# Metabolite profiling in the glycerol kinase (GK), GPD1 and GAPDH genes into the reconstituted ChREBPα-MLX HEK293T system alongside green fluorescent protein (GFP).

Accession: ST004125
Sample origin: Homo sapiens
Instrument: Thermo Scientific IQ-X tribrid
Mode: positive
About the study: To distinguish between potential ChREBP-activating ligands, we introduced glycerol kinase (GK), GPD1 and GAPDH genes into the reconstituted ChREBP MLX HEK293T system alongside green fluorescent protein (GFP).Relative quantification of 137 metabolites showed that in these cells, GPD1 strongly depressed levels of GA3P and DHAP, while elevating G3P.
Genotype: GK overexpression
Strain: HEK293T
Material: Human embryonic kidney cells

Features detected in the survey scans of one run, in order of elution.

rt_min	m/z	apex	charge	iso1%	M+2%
1.49	239.164	5.2e5	-	-	-
1.49	257.175	4.5e5	-	-	-
1.49	237.185	2.5e5	-	-	-
1.49	300.181	2.1e5	-	-	-
1.49	214.144	1.7e5	-	-	-
1.49	221.154	1.5e5	-	-	-
1.49	339.157	1.4e5	-	-	-
1.49	288.127	1.2e5	-	-	-
1.49	330.137	1.0e5	-	-	-
1.49	82.053	7.1e4	-	-	-
1.49	284.158	6.7e4	-	-	-
1.52	225.149	3.9e5	-	-	-
1.52	260.186	3.6e5	-	-	-
1.52	197.154	2.8e5	-	-	-
1.52	179.143	2.7e5	-	-	-
1.52	258.170	2.5e5	-	-	-
1.52	267.122	2.0e5	-	-	-
1.52	301.201	1.8e5	-	-	-
1.52	309.132	1.4e5	-	-	-
1.52	187.097	1.2e5	-	-	-
1.52	353.159	1.2e5	-	-	-
1.52	267.099	1.1e5	-	-	-
1.52	321.132	9.0e4	-	-	-
1.52	309.110	7.0e4	-	-	-
1.52	307.116	6.1e4	-	-	-
1.52	323.090	6.0e4	-	-	-
1.52	351.143	5.0e4	-	-	-
1.54	231.123	4.2e5	-	-	-
1.54	224.128	3.9e5	-	-	-
1.54	262.075	3.3e5	-	-	-
1.54	185.117	2.8e5	-	-	-
1.54	263.126	2.5e5	-	-	-
1.54	279.171	2.4e5	-	-	-
1.54	177.091	1.9e5	-	-	-
1.54	295.116	1.6e5	-	-	-
1.54	129.091	1.5e5	-	-	-
1.54	311.090	1.3e5	-	-	-
1.54	252.123	1.3e5	-	-	-
1.54	314.106	9.8e4	-	-	-
1.54	281.101	7.7e4	-	-	-
